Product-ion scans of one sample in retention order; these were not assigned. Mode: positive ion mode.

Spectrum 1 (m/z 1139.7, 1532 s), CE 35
strong (>30%): 1081.5 1121.6
weak (<5%): 1010.5 1082.6 1111.6

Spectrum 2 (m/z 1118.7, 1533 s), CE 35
strong (>30%): 1086.8 867.3 1074.5 1008.5
medium (5-30%): 794.3

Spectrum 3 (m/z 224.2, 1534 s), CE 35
strong (>30%): 207.2 208.1
medium (5-30%): 183.1 199.0 188.1 197.1 161.0 178.1 182.1 206.3 148.1 208.9 196.3
weak (<5%): 193.3 197.7 165.2 189.0 165.8 189.8 122.7

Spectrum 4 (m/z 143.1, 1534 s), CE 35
strong (>30%): 125.1 102.0 122.6
medium (5-30%): 131.2 97.1 134.1 71.1
weak (<5%): 107.1 99.1 120.0 83.0

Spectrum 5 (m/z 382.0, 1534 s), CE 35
strong (>30%): 314.0
medium (5-30%): 313.1

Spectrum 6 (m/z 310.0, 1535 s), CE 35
strong (>30%): 282.1 246.1 268.0
medium (5-30%): 244.1 204.0 201.9 247.0 209.1
weak (<5%): 177.0 208.1 245.1 240.0 211.2

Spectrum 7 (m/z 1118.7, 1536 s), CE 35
strong (>30%): 956.7
medium (5-30%): 1101.2 850.4

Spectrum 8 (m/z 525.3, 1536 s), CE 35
strong (>30%): 259.2
medium (5-30%): 241.3 277.3 199.2 185.1 201.3 171.2
weak (<5%): 507.1 165.2 489.3 159.3 179.2 175.1

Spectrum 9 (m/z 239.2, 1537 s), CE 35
strong (>30%): 221.1 193.2
medium (5-30%): 133.2 211.3 203.1 218.2 153.4 180.2 139.2 223.2 141.1 221.8 179.1 209.4 131.4 219.2 89.2 121.1 184.2 161.4 195.3 119.4

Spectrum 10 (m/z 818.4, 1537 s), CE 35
strong (>30%): 786.6 736.6 777.8
medium (5-30%): 679.8 801.1 680.4 666.1 744.6 778.5 674.2 472.3 687.9 727.5 571.3 722.4
weak (<5%): 723.0 308.2 802.0 808.5 743.5 415.3

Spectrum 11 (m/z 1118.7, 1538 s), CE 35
strong (>30%): 1100.5 912.6 566.3
medium (5-30%): 795.3

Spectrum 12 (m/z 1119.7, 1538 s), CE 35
strong (>30%): 897.1 1021.6
medium (5-30%): 469.5

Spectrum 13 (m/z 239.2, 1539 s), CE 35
strong (>30%): 133.2 221.1 211.1 204.1 110.0 143.2
medium (5-30%): 217.3 197.1 175.2 167.2 89.1 177.3 203.0 202.1 87.2 159.2 81.3 181.2 95.2 127.3 208.2 222.4

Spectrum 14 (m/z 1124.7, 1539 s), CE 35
strong (>30%): 1066.6
medium (5-30%): 1106.6 1065.8 995.6
weak (<5%): 1096.4 1038.6 1067.5

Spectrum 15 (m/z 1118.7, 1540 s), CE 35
strong (>30%): 1020.0 648.8 1090.8 1100.7
medium (5-30%): 908.1

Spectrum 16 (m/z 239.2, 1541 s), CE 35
strong (>30%): 221.1 133.0 211.2 87.1 198.1 131.0
medium (5-30%): 193.3 197.1 135.4 159.1 137.1 169.5 222.3 177.1 99.2 207.3 208.0 161.3 202.9 201.9 168.1 141.2

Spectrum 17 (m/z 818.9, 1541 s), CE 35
strong (>30%): 786.6 736.5 679.8 777.8 680.5 778.5
medium (5-30%): 801.5 666.0 722.7 800.7 787.5 737.5 744.5 472.3 688.1 796.1 808.5 809.6
weak (<5%): 764.7 745.4 455.2 571.2

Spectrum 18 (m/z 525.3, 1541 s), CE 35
strong (>30%): 259.2
medium (5-30%): 185.1 241.3 277.2 199.1 201.2 171.2
weak (<5%): 165.1 507.3 203.2 217.3 231.2

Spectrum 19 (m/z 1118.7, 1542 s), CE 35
strong (>30%): 528.6 467.5 1020.2 1010.6 991.4
medium (5-30%): 1100.3

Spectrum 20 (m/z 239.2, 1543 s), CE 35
strong (>30%): 221.1 208.1 133.0
medium (5-30%): 202.8 204.1 131.1 211.2 193.2 161.0 218.8 169.1 175.3 183.1 179.2 155.2 213.3 198.3 163.3 156.2 167.0 89.1 83.6

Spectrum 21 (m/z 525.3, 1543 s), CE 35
strong (>30%): 259.2
medium (5-30%): 241.2 201.3 277.1 199.2 185.1
weak (<5%): 507.0 231.1 159.2 171.2 157.1 387.1 301.2 489.3

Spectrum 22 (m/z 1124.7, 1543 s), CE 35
strong (>30%): 1066.6
medium (5-30%): 1106.6 1066.0 995.7
weak (<5%): 1096.5 1067.6 1038.8

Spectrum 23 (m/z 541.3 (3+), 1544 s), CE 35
strong (>30%): 736.5
medium (5-30%): 491.3 509.7 525.6
weak (<5%): 680.0

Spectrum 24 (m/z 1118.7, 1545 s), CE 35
strong (>30%): 994.5 1012.4 989.4
medium (5-30%): 664.5

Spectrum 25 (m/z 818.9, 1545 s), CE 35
strong (>30%): 786.6 736.5 680.1
medium (5-30%): 777.8 778.4 801.1 787.5 744.6 722.6 666.0 688.2 472.2 802.1 680.9 571.2
weak (<5%): 737.4 666.9 808.4 727.7 308.3 455.3 671.7

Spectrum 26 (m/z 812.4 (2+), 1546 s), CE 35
strong (>30%): 738.0 737.0 681.4 680.5
medium (5-30%): 789.4 667.1 1167.5 1166.5 723.9 795.0 1165.5 723.1 803.1 1224.5 1066.8 794.3 729.0 1067.7
weak (<5%): 1223.5 1222.6 996.6 666.2

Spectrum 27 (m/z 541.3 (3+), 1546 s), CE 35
strong (>30%): 736.5
medium (5-30%): 491.3 509.7 525.6
weak (<5%): 497.9

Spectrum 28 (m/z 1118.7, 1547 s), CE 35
strong (>30%): 1090.4 1101.0
medium (5-30%): 924.3

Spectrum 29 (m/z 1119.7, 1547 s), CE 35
strong (>30%): 1101.2 801.5 760.1 584.2 723.2 1032.4
medium (5-30%): 665.4

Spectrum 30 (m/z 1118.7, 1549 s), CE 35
strong (>30%): 989.4 1036.5 666.1

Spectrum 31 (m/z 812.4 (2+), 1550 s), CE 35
strong (>30%): 737.8 737.1 681.3 789.5
medium (5-30%): 680.5 1166.5 794.6 667.1 738.5 1165.6 1167.5 723.9 1224.6 803.0 723.0 1223.5 1066.5
weak (<5%): 1164.5 1067.5 729.1 666.0 1222.5

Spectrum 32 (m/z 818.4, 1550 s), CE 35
strong (>30%): 786.4 680.0 736.4 778.2 787.1
medium (5-30%): 666.1 737.0 801.1 722.5 777.5 472.3 744.2 727.9 571.3 687.6 808.4 769.3 744.8 642.3 673.8 764.5
weak (<5%): 665.5

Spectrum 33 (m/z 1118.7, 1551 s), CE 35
strong (>30%): 957.7 719.1

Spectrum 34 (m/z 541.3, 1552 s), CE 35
strong (>30%): 491.4 509.7 525.7
medium (5-30%): 497.8 482.0 456.2 483.9 453.7 529.4
weak (<5%): 474.9 523.6 510.7 516.8 524.6 533.5

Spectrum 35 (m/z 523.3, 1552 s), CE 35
strong (>30%): 275.3
medium (5-30%): 504.8 257.2 487.0 443.2 215.1 274.6 199.1 173.2
weak (<5%): 365.2 383.4 501.0

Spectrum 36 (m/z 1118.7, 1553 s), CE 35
strong (>30%): 372.5 794.8 846.6

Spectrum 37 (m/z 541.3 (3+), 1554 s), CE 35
strong (>30%): 736.5
medium (5-30%): 491.4 509.7
weak (<5%): 525.7 497.8 737.5 679.8

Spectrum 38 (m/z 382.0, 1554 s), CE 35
strong (>30%): 313.9

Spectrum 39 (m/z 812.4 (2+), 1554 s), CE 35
strong (>30%): 737.8 680.6
medium (5-30%): 681.3 736.8 789.5 1166.4 723.7 1167.5 1165.5 667.5 795.1 682.0 729.2 1067.4 1223.5 794.3
weak (<5%): 666.9 1066.5 1224.6 666.2 722.9 1222.5

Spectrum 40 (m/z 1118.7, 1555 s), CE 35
strong (>30%): 948.8

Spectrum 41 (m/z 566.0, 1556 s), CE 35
strong (>30%): 547.3 548.1 421.9 521.2 538.4 509.4 435.3 498.1 440.2
medium (5-30%): 387.6 489.4 530.0 534.1 241.4 289.1 353.7 522.0 280.1 309.2 546.6 557.5 367.3

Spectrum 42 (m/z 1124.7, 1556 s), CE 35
strong (>30%): 1066.6 1106.6
medium (5-30%): 1065.7 995.5
weak (<5%): 1038.6 1067.6 1096.8

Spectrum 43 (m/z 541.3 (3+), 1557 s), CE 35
strong (>30%): 736.5
medium (5-30%): 491.3 509.7
weak (<5%): 525.7 680.1 497.9

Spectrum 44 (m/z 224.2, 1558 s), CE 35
strong (>30%): 207.1
medium (5-30%): 208.1 183.1 197.0 189.0 161.1 178.2
weak (<5%): 182.2 189.9 187.1 209.3 196.0

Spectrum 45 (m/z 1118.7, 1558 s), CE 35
strong (>30%): 1101.3 852.6 879.1 933.0
medium (5-30%): 537.2 1019.6 795.4

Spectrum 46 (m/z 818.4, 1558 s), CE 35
strong (>30%): 786.6 736.3 680.0 777.8
medium (5-30%): 737.0 666.0 778.5 472.3 801.5 722.4 727.6 744.3 571.3 745.0 808.3 687.8 723.1
weak (<5%): 642.4 688.4 800.6 730.4 455.2

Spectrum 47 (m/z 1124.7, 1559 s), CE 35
strong (>30%): 1066.6
medium (5-30%): 1065.7 1106.7 1106.0 995.7 1038.6
weak (<5%): 1096.7

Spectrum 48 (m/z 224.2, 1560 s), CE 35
strong (>30%): 207.2 208.1
medium (5-30%): 183.0 197.0 178.3
weak (<5%): 189.2 196.0 188.1 193.0 205.8 154.2

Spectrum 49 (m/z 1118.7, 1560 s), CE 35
strong (>30%): 1100.7

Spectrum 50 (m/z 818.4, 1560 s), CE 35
strong (>30%): 786.6 736.6 680.1 778.1
medium (5-30%): 666.1 744.5 801.3 722.6 472.3 800.7 777.4 801.9 455.2
weak (<5%): 642.3 308.2 808.4 571.3 687.7 727.6 643.4

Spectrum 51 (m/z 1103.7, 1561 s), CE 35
strong (>30%): 666.3 667.4 1085.5 648.3 649.4 665.3
medium (5-30%): 647.2 1045.5 486.3 485.4 608.8 894.4 942.1 487.3 620.4 1044.4 877.3 633.1 892.9 746.4 906.5 392.3

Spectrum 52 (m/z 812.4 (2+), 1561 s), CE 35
strong (>30%): 737.9 737.0 681.4 680.6
medium (5-30%): 789.4 794.6 1166.6 1167.5 723.9 666.5 1165.5 667.4 1067.5 723.0
weak (<5%): 1066.6 1224.5 995.5 1223.5 1164.5 1222.6 728.6 803.0

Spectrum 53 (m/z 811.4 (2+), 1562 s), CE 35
strong (>30%): 736.8 680.3 737.5
medium (5-30%): 788.5 681.0 1165.6 722.8 666.5 1164.6 1222.5 794.1 1166.5 1066.4 723.5
weak (<5%): 793.4 728.7 802.1 995.4 1221.5 1223.5 1065.5

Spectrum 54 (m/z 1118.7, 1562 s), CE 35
strong (>30%): 560.2 1074.3 884.5
medium (5-30%): 937.2 388.6 956.2

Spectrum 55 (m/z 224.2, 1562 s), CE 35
strong (>30%): 207.1 208.2
medium (5-30%): 206.1 182.9 196.2 197.0 161.0 178.1
weak (<5%): 188.1 199.2 126.3 190.2

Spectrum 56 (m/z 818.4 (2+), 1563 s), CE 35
strong (>30%): 786.6 736.5 778.0 680.0 1164.5
medium (5-30%): 801.1 1065.4 994.4 1221.5 1165.6 722.5 665.7 744.2 1066.5 571.4 1359.6 472.2 1358.4 688.1 735.6 727.6
weak (<5%): 308.3

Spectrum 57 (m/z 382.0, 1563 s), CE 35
strong (>30%): 314.0

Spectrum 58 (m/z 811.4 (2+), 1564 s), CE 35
strong (>30%): 737.0 680.4
medium (5-30%): 788.3 1165.5 723.1 666.3 793.6 1222.6 789.1 728.1 1166.4 1164.7 1066.6
weak (<5%): 794.4 1065.6 1221.6 738.0 681.4

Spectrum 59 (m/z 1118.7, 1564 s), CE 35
strong (>30%): 664.6 931.4

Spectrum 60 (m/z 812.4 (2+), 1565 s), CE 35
strong (>30%): 737.9 737.1 681.4 680.6
medium (5-30%): 789.4 1166.5 1167.5 666.6 724.0 1165.5 667.5 795.0 723.1 794.3 1224.5
weak (<5%): 728.7 1067.4 1066.4 1223.6 802.9 1068.5 738.9

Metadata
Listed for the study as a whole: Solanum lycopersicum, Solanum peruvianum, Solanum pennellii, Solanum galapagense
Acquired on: LTQ-FT (Thermo Fisher Scientific)
Run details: cultivar: Furikoma; organism: Solanum lycopersicum; tissue: fruit
Project: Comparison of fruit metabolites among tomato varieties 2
